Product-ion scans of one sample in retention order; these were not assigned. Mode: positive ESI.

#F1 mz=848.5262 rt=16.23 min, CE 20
(86.096 25)|(146.979 100)|(147.983 19)|(184.070 18)|(185.074 18)|(286.988 16)|(318.321 18)|(415.221 18)|(497.041 15)|(575.496 38)|(596.550 19)|(597.475 41)|(597.526 15)|(627.520 14)|(631.359 22)|(653.617 19)|(720.524 18)|(721.463 33)|(724.477 18)|(724.549 15)|(780.539 60)|(782.554 77)|(783.563 15)|(788.552 17)|(823.652 18)|(843.477 18)|(846.628 24)|(848.520 33)

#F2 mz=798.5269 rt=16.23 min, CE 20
(121.100 3)|(124.999 10)|(146.980 10)|(162.954 5)|(184.070 100)|(185.075 7)|(262.250 3)|(464.387 3)|(652.587 4)|(723.479 3)|(758.557 3)|(761.576 4)|(766.566 3)|(782.552 7)|(783.554 8)|(784.564 3)|(796.516 10)|(796.623 3)|(798.531 12)

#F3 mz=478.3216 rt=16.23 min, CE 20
(46.622 15)|(52.910 15)|(56.871 15)|(63.089 15)|(63.182 15)|(72.002 15)|(74.412 15)|(83.408 15)|(94.041 15)|(121.748 15)|(125.540 15)|(142.937 69)|(145.769 15)|(146.586 15)|(151.622 15)|(162.275 15)|(333.159 100)|(352.014 15)|(354.729 15)|(357.101 15)|(363.183 15)|(412.319 75)|(419.327 15)|(429.723 15)|(441.027 15)|(462.894 15)|(478.322 49)

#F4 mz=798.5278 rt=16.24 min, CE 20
(40.961 5)|(92.710 5)|(117.070 5)|(124.998 8)|(184.070 100)|(185.072 5)|(288.916 3)|(597.479 4)|(603.535 4)|(635.612 3)|(757.536 3)|(761.575 4)|(778.579 4)|(780.535 14)|(781.551 4)|(782.567 3)|(784.848 4)|(796.478 3)|(796.517 14)|(796.570 6)|(796.598 6)|(798.526 14)

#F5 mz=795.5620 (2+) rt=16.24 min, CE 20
(116.055 5)|(124.995 7)|(146.980 26)|(162.951 9)|(166.061 7)|(184.070 100)|(185.073 7)|(263.231 5)|(577.510 9)|(597.483 10)|(628.584 6)|(649.511 7)|(652.592 9)|(759.548 7)|(776.579 5)|(780.537 16)|(781.549 6)|(782.555 25)|(783.559 8)|(784.556 8)|(797.517 6)|(797.639 5)|(799.663 6)|(806.547 6)|(808.571 25)|(809.569 7)|(809.632 10)|(810.577 6)

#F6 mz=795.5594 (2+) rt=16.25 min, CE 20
(146.980 47)|(162.957 11)|(184.071 100)|(291.266 11)|(570.699 10)|(597.473 13)|(624.560 10)|(626.518 13)|(652.581 17)|(749.494 11)|(760.574 26)|(760.775 12)|(780.538 28)|(782.536 28)|(782.557 25)|(783.557 17)|(797.620 19)|(798.526 31)|(798.589 13)|(804.534 13)|(805.547 9)|(806.555 16)|(807.553 10)|(808.576 49)|(809.568 15)|(809.605 14)|(811.651 12)|(835.657 11)

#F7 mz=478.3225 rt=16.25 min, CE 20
(57.069 100)|(116.024 9)|(124.997 40)|(154.859 9)|(171.165 9)|(172.125 9)|(184.886 55)|(274.748 9)|(311.291 30)|(312.223 35)|(385.294 9)|(397.834 9)|(419.256 53)|(474.388 9)|(478.320 58)

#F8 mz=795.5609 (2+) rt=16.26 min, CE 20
(46.036 9)|(146.979 64)|(184.070 100)|(575.485 9)|(597.527 10)|(601.491 10)|(612.556 11)|(652.592 12)|(654.604 9)|(723.471 13)|(760.567 9)|(776.580 11)|(780.541 33)|(781.537 30)|(782.556 30)|(783.558 25)|(793.584 15)|(795.554 15)|(797.501 13)|(798.525 15)|(806.547 11)|(807.550 11)|(808.574 42)|(809.579 16)|(810.578 26)|(810.625 10)|(830.547 10)|(833.636 11)

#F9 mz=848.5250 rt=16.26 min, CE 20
(86.096 20)|(146.979 42)|(160.034 17)|(184.070 51)|(226.955 16)|(239.236 17)|(575.494 21)|(577.501 18)|(578.489 20)|(578.510 16)|(596.528 15)|(597.471 68)|(597.512 21)|(598.480 33)|(599.490 50)|(600.497 26)|(621.475 18)|(666.609 25)|(721.464 28)|(722.464 16)|(723.474 26)|(748.473 17)|(780.533 100)|(781.544 46)|(782.559 34)|(783.561 21)|(806.560 15)|(848.530 69)

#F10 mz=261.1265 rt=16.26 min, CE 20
(72.034 6)|(72.877 6)|(111.950 6)|(125.977 6)|(154.076 23)|(164.106 6)|(196.166 6)|(250.029 6)|(255.037 6)|(261.128 100)

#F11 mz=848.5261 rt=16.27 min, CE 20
(67.052 17)|(146.979 65)|(158.963 17)|(184.068 14)|(240.235 19)|(465.230 17)|(575.493 20)|(576.501 16)|(577.492 19)|(578.520 15)|(597.477 29)|(598.475 18)|(599.490 100)|(600.504 15)|(621.510 21)|(680.309 15)|(721.465 19)|(732.533 32)|(780.539 53)|(781.543 56)|(782.557 76)|(783.559 21)|(792.573 18)|(819.556 21)|(822.650 16)|(833.637 19)|(846.542 17)|(848.537 49)

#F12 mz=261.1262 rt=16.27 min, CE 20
(47.056 12)|(57.985 12)|(71.893 12)|(73.065 12)|(94.045 12)|(196.236 12)|(206.960 12)|(232.244 12)|(246.278 12)|(261.127 100)

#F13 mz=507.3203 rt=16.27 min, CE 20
(44.990 5)|(71.087 22)|(92.964 5)|(99.963 5)|(130.868 5)|(155.063 20)|(180.012 5)|(203.776 5)|(296.261 5)|(299.299 5)|(323.268 25)|(367.322 16)|(381.779 5)|(408.367 5)|(436.215 10)|(451.923 5)|(507.320 100)

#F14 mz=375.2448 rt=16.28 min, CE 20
(52.958 1)|(54.892 1)|(141.037 1)|(209.855 5)|(211.114 1)|(221.895 1)|(249.986 4)|(276.167 1)|(294.104 3)|(296.123 5)|(316.112 3)|(375.244 100)

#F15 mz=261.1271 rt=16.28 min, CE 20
(131.109 4)|(138.054 24)|(245.093 9)|(255.823 4)|(261.126 100)

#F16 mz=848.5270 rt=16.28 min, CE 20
(146.980 90)|(184.070 22)|(185.072 19)|(379.146 19)|(470.892 17)|(478.336 18)|(553.339 15)|(575.502 26)|(576.495 22)|(597.474 71)|(598.475 15)|(599.489 39)|(600.504 17)|(620.660 21)|(633.380 15)|(721.414 21)|(721.467 50)|(724.491 20)|(762.554 19)|(780.536 100)|(780.588 26)|(781.540 66)|(782.558 40)|(809.571 33)|(810.626 15)|(817.857 26)|(846.627 17)|(848.528 43)

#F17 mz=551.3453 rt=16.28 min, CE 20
(78.056 4)|(92.914 4)|(95.133 4)|(121.019 4)|(139.075 16)|(186.037 15)|(192.241 4)|(261.180 4)|(261.938 4)|(281.933 9)|(296.310 4)|(297.019 4)|(311.288 21)|(334.172 4)|(346.068 4)|(374.219 4)|(380.389 4)|(393.133 4)|(432.245 4)|(440.202 4)|(460.247 12)|(465.238 12)|(549.442 4)|(551.347 100)

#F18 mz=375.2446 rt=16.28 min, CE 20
(70.082 1)|(131.082 3)|(194.869 1)|(221.245 1)|(235.181 1)|(261.874 1)|(296.124 3)|(297.126 1)|(335.115 1)|(375.245 100)

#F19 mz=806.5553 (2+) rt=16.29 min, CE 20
(71.085 11)|(86.095 19)|(124.995 8)|(137.130 9)|(146.979 99)|(184.070 93)|(575.489 11)|(597.469 10)|(604.530 16)|(621.478 11)|(623.496 21)|(625.507 20)|(626.510 15)|(649.507 16)|(651.520 12)|(749.499 8)|(780.539 22)|(781.542 17)|(782.552 28)|(804.538 19)|(806.558 40)|(808.570 100)|(809.574 36)|(809.648 11)|(810.588 19)|(832.574 10)|(834.554 9)|(835.647 15)

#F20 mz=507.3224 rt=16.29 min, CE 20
(68.022 14)|(110.932 4)|(125.946 4)|(142.940 4)|(155.065 16)|(200.100 16)|(201.159 4)|(253.200 4)|(259.258 7)|(261.129 21)|(269.839 4)|(280.299 4)|(292.287 4)|(334.707 4)|(336.235 10)|(359.267 4)|(363.851 4)|(366.097 16)|(421.211 7)|(423.222 16)|(474.004 4)|(477.512 4)|(493.204 4)|(503.664 4)|(505.302 5)|(507.320 100)

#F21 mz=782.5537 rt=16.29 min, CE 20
(81.069 3)|(86.094 5)|(109.100 3)|(124.998 6)|(146.979 44)|(184.070 100)|(185.074 4)|(265.251 3)|(465.235 3)|(575.497 5)|(576.500 4)|(577.511 12)|(578.510 7)|(597.476 10)|(598.476 3)|(599.490 13)|(600.496 4)|(722.469 3)|(723.478 9)|(758.557 3)|(780.540 53)|(782.555 83)

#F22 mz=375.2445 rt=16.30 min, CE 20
(41.946 1)|(44.057 1)|(87.029 1)|(91.015 1)|(112.914 1)|(123.042 4)|(125.020 1)|(135.042 6)|(141.935 1)|(150.109 6)|(168.005 1)|(202.128 1)|(203.901 1)|(211.033 3)|(233.275 1)|(248.101 4)|(258.242 1)|(262.247 5)|(267.245 1)|(280.073 5)|(285.093 1)|(289.034 1)|(294.338 1)|(296.121 6)|(334.178 1)|(375.245 100)

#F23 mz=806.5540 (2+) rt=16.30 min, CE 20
(146.979 77)|(157.099 7)|(184.070 84)|(489.229 7)|(597.476 10)|(603.526 15)|(623.490 16)|(624.557 7)|(625.505 17)|(625.562 7)|(626.569 7)|(652.591 9)|(747.479 8)|(749.499 9)|(780.537 7)|(782.552 14)|(804.541 17)|(806.550 32)|(808.570 100)|(809.575 41)|(809.634 11)|(810.589 17)|(810.639 7)|(832.567 11)|(833.576 7)|(833.638 8)|(835.644 12)|(836.657 8)

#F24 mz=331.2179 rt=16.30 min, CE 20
(42.987 13)|(76.008 13)|(82.064 73)|(90.123 13)|(204.809 13)|(232.292 13)|(237.224 13)|(265.916 13)|(276.125 13)|(277.244 13)|(281.727 13)|(307.751 13)|(331.221 100)

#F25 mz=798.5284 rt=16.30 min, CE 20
(86.096 6)|(95.083 4)|(125.003 4)|(146.979 11)|(155.176 3)|(184.071 100)|(185.074 5)|(186.020 4)|(203.177 4)|(352.032 4)|(650.579 4)|(737.459 3)|(739.452 5)|(758.555 3)|(758.571 4)|(761.567 5)|(780.537 6)|(782.548 4)|(783.557 6)|(786.553 4)|(787.592 3)|(796.517 9)|(796.565 4)|(796.599 10)|(798.527 19)

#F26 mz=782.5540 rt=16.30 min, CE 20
(57.069 7)|(86.094 3)|(109.098 3)|(121.099 4)|(146.980 55)|(184.070 100)|(185.074 6)|(239.233 4)|(575.495 7)|(576.498 5)|(577.511 11)|(578.517 5)|(597.477 13)|(598.478 6)|(599.490 10)|(721.463 9)|(723.483 10)|(758.555 3)|(780.540 57)|(782.553 88)

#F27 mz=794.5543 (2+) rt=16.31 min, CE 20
(45.034 9)|(58.072 11)|(135.000 9)|(146.979 15)|(162.954 17)|(184.071 100)|(186.076 8)|(575.503 8)|(576.498 8)|(599.496 8)|(604.590 12)|(621.469 12)|(625.501 12)|(749.553 8)|(760.578 8)|(780.536 32)|(781.544 37)|(782.551 30)|(783.554 13)|(792.580 20)|(794.551 8)|(796.511 21)|(796.604 12)|(806.547 11)|(808.567 24)|(809.576 16)|(810.579 17)|(811.593 9)

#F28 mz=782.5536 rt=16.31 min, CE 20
(57.069 5)|(86.095 7)|(146.979 48)|(184.070 100)|(575.493 12)|(576.498 3)|(577.509 10)|(578.512 6)|(597.477 9)|(598.481 4)|(599.489 10)|(600.494 6)|(721.467 4)|(722.468 5)|(724.485 4)|(758.559 3)|(780.539 36)|(782.553 66)

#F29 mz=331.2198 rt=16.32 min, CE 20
(54.004 18)|(57.070 100)|(140.154 18)|(192.779 18)|(204.966 18)|(227.910 18)|(232.105 18)|(300.295 18)|(321.982 18)|(324.849 18)|(331.223 80)

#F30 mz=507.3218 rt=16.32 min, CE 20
(63.988 2)|(126.886 2)|(155.065 11)|(166.062 15)|(179.201 2)|(185.814 2)|(243.116 7)|(270.751 2)|(309.826 2)|(360.202 8)|(373.289 2)|(422.216 7)|(442.966 2)|(456.425 2)|(472.548 2)|(507.321 100)

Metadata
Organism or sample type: Homo sapiens
MS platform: Bruker TIMS tof MS
Extract: untreated raw urine
Material: urine
Sample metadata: chromatography: Reversed phase; Bruker Intensity Solo 1.8 C18-2 (2.1 × 100 mm 1.8 μm 90 Å); sample source: Urine; factor: Metabolite peak Area
Study: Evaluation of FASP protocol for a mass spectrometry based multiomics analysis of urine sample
